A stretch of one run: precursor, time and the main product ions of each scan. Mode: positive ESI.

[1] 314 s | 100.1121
100.1145 = 100.0
55.0574 = 97.9
83.0885 = 85.1
53.0413 = 4.4
55.0797 = 3.0

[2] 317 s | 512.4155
512.4229 = 100.0
327.2037 = 35.1
271.1469 = 13.3
100.1086 = 11.3
221.1341 = 4.8

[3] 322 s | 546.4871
100.1145 = 100.0
546.4946 = 29.1
277.2111 = 18.5
267.1459 = 18.1
537.8369 = 12.8
233.1960 = 12.7
388.3554 = 10.9
417.2116 = 8.5
233.1821 = 8.5
103.0396 = 8.4
133.0836 = 6.4

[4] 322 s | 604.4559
604.4586 = 100.0
447.2559 = 16.4
263.1996 = 12.6
209.1264 = 11.2
177.0937 = 5.2
233.1896 = 3.0

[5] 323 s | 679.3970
679.4011 = 100.0
621.3427 = 19.1
59.0638 = 12.5

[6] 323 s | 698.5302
653.4291 = 100.0
119.0852 = 35.1
681.3975 = 14.2
653.4569 = 9.3

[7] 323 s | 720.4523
621.3459 = 100.0
100.1128 = 6.7
415.1761 = 3.7

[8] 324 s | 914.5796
637.5185 = 100.0
914.5828 = 76.6
854.4539 = 16.0
828.5397 = 3.9
636.5455 = 3.5

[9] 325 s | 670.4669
653.4423 = 100.0
119.0871 = 18.8
519.3765 = 7.5

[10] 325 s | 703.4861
703.4871 = 100.0
184.0762 = 14.8
643.2847 = 14.5

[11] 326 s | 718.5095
718.5102 = 100.0
184.0775 = 4.0
716.2170 = 2.5
233.1884 = 1.9
185.0759 = 1.7
277.2195 = 0.8
147.0813 = 0.8

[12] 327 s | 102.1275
102.1301 = 100.0
60.0837 = 16.3
60.0472 = 15.3
58.0660 = 0.7

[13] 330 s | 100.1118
55.0568 = 100.0
100.1145 = 98.1
83.0882 = 79.2
53.0456 = 5.7

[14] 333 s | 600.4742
600.4742 = 100.0
415.2565 = 10.6
359.2009 = 9.9
471.3367 = 9.0
471.3061 = 4.5
133.0841 = 2.4
57.0721 = 0.8

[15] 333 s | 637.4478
637.4471 = 100.0
637.5143 = 12.8
637.3655 = 8.5
637.3145 = 6.4
637.4107 = 6.4

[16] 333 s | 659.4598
659.4581 = 100.0
165.0878 = 2.0
482.7565 = 1.7

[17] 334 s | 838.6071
578.5225 = 100.0
780.5584 = 95.5
697.5177 = 30.0
184.0749 = 22.2
653.5316 = 10.0
652.5242 = 8.6
577.5060 = 7.2
651.5361 = 5.7
577.5151 = 5.4
532.3834 = 5.2
233.1924 = 5.1
277.2103 = 5.1
821.5207 = 4.8
753.5251 = 4.6
653.5580 = 4.3

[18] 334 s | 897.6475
897.6539 = 100.0
652.5615 = 13.9
621.4985 = 9.1
114.0890 = 5.8
219.1800 = 5.4
184.0613 = 4.9
219.1696 = 2.7

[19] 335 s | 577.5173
577.5173 = 100.0
560.3875 = 75.0
278.2173 = 17.5
234.1923 = 9.0
277.2138 = 8.8
177.1125 = 7.5
233.1915 = 7.1
89.0602 = 5.7
448.2583 = 4.4
322.2564 = 4.2
133.0850 = 4.1
448.2749 = 3.6
516.3540 = 3.5
559.3690 = 3.3
57.0783 = 3.0
166.0973 = 3.0
165.0938 = 3.0
404.2342 = 2.8
277.2328 = 2.6

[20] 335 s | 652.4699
652.4658 = 100.0
277.2174 = 3.3
531.8211 = 1.8
650.3942 = 1.5
475.7788 = 1.5
57.0725 = 1.2
555.3616 = 1.2
165.0885 = 1.0
587.8783 = 0.9
102.1311 = 0.9
209.1301 = 0.7
233.1927 = 0.6
219.1212 = 0.6
389.3531 = 0.6
209.1149 = 0.6
321.2397 = 0.5

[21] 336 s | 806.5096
184.0726 = 100.0
185.0767 = 17.1
186.0770 = 7.1
370.1745 = 6.0
588.3365 = 5.7
803.9789 = 3.5
804.0063 = 3.2

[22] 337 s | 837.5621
696.5009 = 100.0
652.5372 = 91.7
577.5181 = 39.2
695.5070 = 13.1
651.5390 = 9.9
638.5238 = 7.9
820.5455 = 4.1
696.4568 = 3.6
184.0714 = 3.6
515.3795 = 3.2

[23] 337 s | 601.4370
385.2724 = 100.0
341.2927 = 28.4
584.2949 = 18.6
471.3207 = 11.1
120.0167 = 5.6

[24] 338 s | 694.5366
579.5336 = 100.0
694.5317 = 71.8
143.1558 = 10.1
155.0114 = 4.6
184.0649 = 3.2

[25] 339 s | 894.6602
894.6681 = 100.0
807.5743 = 33.1
617.5470 = 14.5
184.0791 = 6.3
806.5699 = 1.9
793.5632 = 1.9
312.2398 = 1.2

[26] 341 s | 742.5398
742.5317 = 100.0
184.0717 = 19.4
553.5009 = 15.4
552.5144 = 2.0
551.4952 = 1.8
502.2909 = 1.5
740.1838 = 1.4
725.5385 = 1.3

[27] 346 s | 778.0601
184.0729 = 100.0
719.4784 = 33.7
577.5385 = 7.9
760.5595 = 7.3
177.1295 = 3.5
592.3705 = 3.2

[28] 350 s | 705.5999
184.0730 = 100.0
185.0756 = 31.3
186.0773 = 14.5
687.5801 = 4.4

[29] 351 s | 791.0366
649.5100 = 100.0
648.5017 = 14.1
647.5023 = 8.0
650.5133 = 7.1
605.5467 = 3.9

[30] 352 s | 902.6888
902.6882 = 100.0
627.5330 = 19.8
283.2628 = 18.1
781.5345 = 7.3
757.5419 = 7.2
625.4981 = 6.6
341.2996 = 6.5
819.5633 = 5.0
184.0745 = 3.6

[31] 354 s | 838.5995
653.5485 = 100.0
697.5172 = 14.5
780.5513 = 3.5

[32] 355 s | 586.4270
586.4301 = 100.0
233.1875 = 4.9
555.3649 = 4.6
277.2142 = 3.3
57.0733 = 3.0
121.0705 = 1.6
91.0545 = 1.4
347.2505 = 0.9

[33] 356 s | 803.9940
745.5556 = 100.0
184.0748 = 55.2
745.4711 = 53.6
782.5773 = 46.6
783.5649 = 45.9
621.4844 = 35.8
413.2672 = 31.5
620.4584 = 23.1
603.5270 = 20.7
220.1797 = 15.7
219.1745 = 14.1
603.5529 = 13.8
783.5938 = 13.7
744.4613 = 12.9
146.9827 = 9.1
599.5013 = 9.0
648.5320 = 6.7
782.5394 = 6.4
801.9837 = 6.0
743.1499 = 5.7
648.4960 = 5.4
623.4891 = 5.3
185.0770 = 5.2
745.4302 = 4.3
744.4105 = 4.3
662.5181 = 4.1
488.2277 = 3.5
621.4619 = 3.1

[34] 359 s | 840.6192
782.5694 = 100.0
655.5540 = 27.6
184.0732 = 17.3
654.5510 = 7.3
823.5274 = 3.1

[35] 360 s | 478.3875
478.3935 = 100.0
88.1136 = 73.8

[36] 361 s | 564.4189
564.4175 = 100.0
57.0736 = 2.1
233.1888 = 1.7

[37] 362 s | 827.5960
740.5197 = 100.0
599.5035 = 99.5
628.5341 = 70.9
769.5474 = 40.3
628.5551 = 35.5
810.5309 = 29.6
184.0715 = 22.5
627.5436 = 21.8
686.5344 = 18.4
652.5280 = 17.2
341.3096 = 14.9
810.5566 = 13.3
806.5734 = 13.3
652.5452 = 12.9
627.5204 = 12.7
642.5613 = 9.9
245.1900 = 8.5
645.4841 = 7.9
599.4766 = 7.6
807.5518 = 6.6
744.5602 = 6.4
628.4980 = 5.9
810.5688 = 4.4
644.4590 = 4.0
552.3254 = 3.7

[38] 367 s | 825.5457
825.5430 = 100.0
550.3294 = 12.3
478.3275 = 11.9
623.4954 = 7.6
697.4238 = 3.6
184.0699 = 3.3
385.2816 = 2.8
479.3066 = 2.4
806.5587 = 2.3
551.3486 = 2.3
624.4965 = 2.0
526.2825 = 1.9
809.5899 = 1.4
785.4164 = 1.3
697.9088 = 1.3
661.9260 = 1.2
785.4421 = 0.9
697.4023 = 0.8
533.8076 = 0.7
526.2939 = 0.7

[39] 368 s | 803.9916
783.5685 = 100.0
782.5690 = 94.0
184.0728 = 60.4
784.5725 = 23.7
662.5236 = 7.5
745.4709 = 7.4
621.4953 = 6.9
185.0753 = 6.6
745.4972 = 4.4
124.9991 = 3.6

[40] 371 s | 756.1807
184.0739 = 100.0

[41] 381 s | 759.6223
184.0729 = 100.0
185.0759 = 28.5
124.9999 = 5.3
757.1455 = 4.2

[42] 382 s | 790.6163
649.5170 = 100.0
184.0730 = 56.4
605.5495 = 8.5
550.3289 = 4.6

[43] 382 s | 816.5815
816.5804 = 100.0
758.5667 = 22.1
631.5640 = 19.9
675.5316 = 17.7
184.0726 = 14.9
550.3299 = 1.2
808.5894 = 1.2
756.4930 = 1.0
649.5103 = 1.0
806.5485 = 0.9
629.5495 = 0.8
576.4978 = 0.7
813.9820 = 0.7

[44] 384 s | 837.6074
837.6053 = 100.0
652.5359 = 38.3
184.0727 = 11.8
651.5377 = 5.9
185.0747 = 4.1
186.0766 = 2.6

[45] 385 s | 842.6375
784.5845 = 100.0
184.0729 = 12.2
657.5785 = 8.4
783.4994 = 4.8
659.5025 = 4.7

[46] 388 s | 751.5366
751.5324 = 100.0
387.2798 = 20.8
386.2777 = 16.3
610.5181 = 12.3
388.2822 = 11.1
365.2631 = 9.5
366.2662 = 6.9
385.2733 = 5.9
364.2586 = 5.6
609.5129 = 4.7
367.2671 = 2.7
608.5140 = 1.9
509.2816 = 1.5
733.5238 = 1.4
280.2731 = 1.2
266.2811 = 1.1
511.2952 = 1.1
579.5370 = 0.8
268.2967 = 0.7

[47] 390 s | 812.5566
184.0734 = 100.0
753.4814 = 54.1
185.0768 = 24.1
627.5328 = 22.0
629.4910 = 19.5
186.0773 = 12.8

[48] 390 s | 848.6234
848.6110 = 100.0
790.5692 = 95.1
749.5310 = 55.8
184.0741 = 24.5
748.5283 = 21.6
788.4802 = 21.4
385.2817 = 19.2
608.5164 = 6.8
386.2795 = 6.6
364.2639 = 3.6
607.5093 = 3.4

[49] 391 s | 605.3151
605.3148 = 100.0
575.2997 = 43.8
117.0096 = 13.0
347.1883 = 4.6
291.1197 = 2.3
441.2891 = 2.1

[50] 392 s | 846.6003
846.5931 = 100.0
786.4697 = 86.4
184.0728 = 13.6
367.1935 = 5.3
743.4272 = 3.0

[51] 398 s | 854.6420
796.5814 = 100.0
854.6330 = 50.8
184.0747 = 22.9
755.5364 = 10.1
669.5777 = 8.9
767.5363 = 6.0
626.5320 = 5.0
767.5600 = 4.9
614.5045 = 4.1
625.5014 = 4.0
626.5010 = 3.3
327.2964 = 3.2
671.5041 = 3.0

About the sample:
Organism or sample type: Rattus norvegicus
Method: positive mode
Strain: low capacity runner (LCR)
Treatment: rest (no exercise)
Material: isolated skeletal muscle mitochondria (gastrocnemius)
Title: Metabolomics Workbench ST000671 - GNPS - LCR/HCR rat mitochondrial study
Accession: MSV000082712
